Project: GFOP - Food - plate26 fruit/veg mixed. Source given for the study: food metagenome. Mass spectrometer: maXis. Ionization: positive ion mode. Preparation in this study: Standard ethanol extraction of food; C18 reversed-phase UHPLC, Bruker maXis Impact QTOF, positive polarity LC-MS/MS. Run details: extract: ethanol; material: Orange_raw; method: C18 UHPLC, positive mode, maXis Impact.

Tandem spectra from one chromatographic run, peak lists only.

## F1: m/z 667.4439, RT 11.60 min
strong (>30%): 667.444
medium (5-30%): 311.292 664.430
weak (<5%): 283.258 312.291 663.769 664.174

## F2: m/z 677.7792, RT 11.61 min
strong (>30%): 677.783
medium (5-30%): 365.092 674.931 675.182
weak (<5%): 675.423

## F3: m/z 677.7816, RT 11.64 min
strong (>30%): 677.780
medium (5-30%): 674.930
weak (<5%): 675.173 675.440

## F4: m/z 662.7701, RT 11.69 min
strong (>30%): 662.771
medium (5-30%): 158.961 311.291 389.245
weak (<5%): 215.997 371.229 380.743 438.282 467.305 493.334 496.324

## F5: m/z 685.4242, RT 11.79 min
strong (>30%): 685.424

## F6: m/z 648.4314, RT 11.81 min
strong (>30%): 648.431
medium (5-30%): 365.094

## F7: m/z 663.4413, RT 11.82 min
strong (>30%): 495.257 551.319 663.436
medium (5-30%): 383.136 439.195 440.196 496.261 552.320 607.377 608.382
weak (<5%): 311.286 312.295 497.261 553.329 609.390 661.526

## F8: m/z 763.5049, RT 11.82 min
strong (>30%): 101.069
medium (5-30%): 760.162 760.501 760.832 761.174
weak (<5%): 215.996 487.229 489.225 761.466

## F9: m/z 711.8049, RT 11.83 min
strong (>30%): 711.803
medium (5-30%): 551.317 552.322 589.514 607.380 608.390 663.449 709.460

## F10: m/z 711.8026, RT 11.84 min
strong (>30%): 711.802
medium (5-30%): 365.095 709.441
weak (<5%): 215.995 551.323 687.129

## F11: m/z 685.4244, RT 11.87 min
strong (>30%): 685.425
medium (5-30%): 682.117 682.452 682.789
weak (<5%): 117.087 365.097 447.285 679.453 683.107 683.459

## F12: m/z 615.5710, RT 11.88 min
strong (>30%): 615.569
weak (<5%): 237.976 365.100

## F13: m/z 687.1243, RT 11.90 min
strong (>30%): 685.425 687.125
weak (<5%): 685.337

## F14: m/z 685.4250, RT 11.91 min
strong (>30%): 682.453 685.423
medium (5-30%): 682.120 682.787 683.120 683.456
weak (<5%): 203.052 365.101 467.300 505.328 615.573

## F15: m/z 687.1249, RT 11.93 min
strong (>30%): 685.423 687.126
weak (<5%): 87.977 216.000 467.810 505.316 685.272

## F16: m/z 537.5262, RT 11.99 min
strong (>30%): 282.273
medium (5-30%): 281.290 283.277 299.300
weak (<5%): 284.282 300.301 537.527

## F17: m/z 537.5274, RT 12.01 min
strong (>30%): 282.275
medium (5-30%): 281.291 283.277 299.300
weak (<5%): 284.280 300.305 537.528

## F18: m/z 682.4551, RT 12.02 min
strong (>30%): 682.452
medium (5-30%): 559.512

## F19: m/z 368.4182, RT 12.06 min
strong (>30%): 368.419
medium (5-30%): 324.321 325.323
weak (<5%): 87.976 173.986 195.966

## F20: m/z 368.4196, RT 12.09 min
strong (>30%): 368.419
medium (5-30%): 324.321
weak (<5%): 87.977 195.967 325.324

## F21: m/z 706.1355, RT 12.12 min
strong (>30%): 706.139
medium (5-30%): 148.994 195.967 237.975 702.484 703.946 704.196 704.493

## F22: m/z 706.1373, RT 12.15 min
strong (>30%): 706.137
medium (5-30%): 704.449 704.493
weak (<5%): 215.995 559.465 702.469 703.938

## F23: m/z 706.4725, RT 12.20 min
strong (>30%): 706.474
medium (5-30%): 704.501
weak (<5%): 148.990 389.242 577.515 581.448 704.197

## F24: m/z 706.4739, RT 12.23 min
strong (>30%): 706.473
medium (5-30%): 704.498
weak (<5%): 148.989 365.106 380.241 496.322 525.344 582.450

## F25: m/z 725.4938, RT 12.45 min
strong (>30%): 148.993 685.431 725.494
medium (5-30%): 237.978 365.104 575.494 577.506 578.523 597.472 598.486 599.492 600.505 686.428 687.436 722.154 722.488 723.486

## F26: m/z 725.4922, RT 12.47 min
strong (>30%): 148.995 685.429 725.491
medium (5-30%): 365.105 575.499 577.512 597.478 598.480 599.496 600.494 686.433 687.437 723.485
weak (<5%): 467.253 587.551 721.813 723.387

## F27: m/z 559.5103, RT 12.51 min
strong (>30%): 559.512
medium (5-30%): 365.103 557.440
weak (<5%): 173.984

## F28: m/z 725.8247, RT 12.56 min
strong (>30%): 725.823
medium (5-30%): 148.995 597.476 685.429 723.483
weak (<5%): 438.283 467.307 496.321 525.347 525.845 578.520 598.479 599.494 600.499 686.431 687.440 723.430

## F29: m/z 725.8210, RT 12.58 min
strong (>30%): 725.824
medium (5-30%): 148.994 685.429 686.431
weak (<5%): 167.007 215.993 239.233 409.268 467.304 575.498 577.514 597.481 598.479 599.493 600.487 722.478 723.487

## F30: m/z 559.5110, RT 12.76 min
strong (>30%): 559.512
medium (5-30%): 173.988 365.103
weak (<5%): 295.901
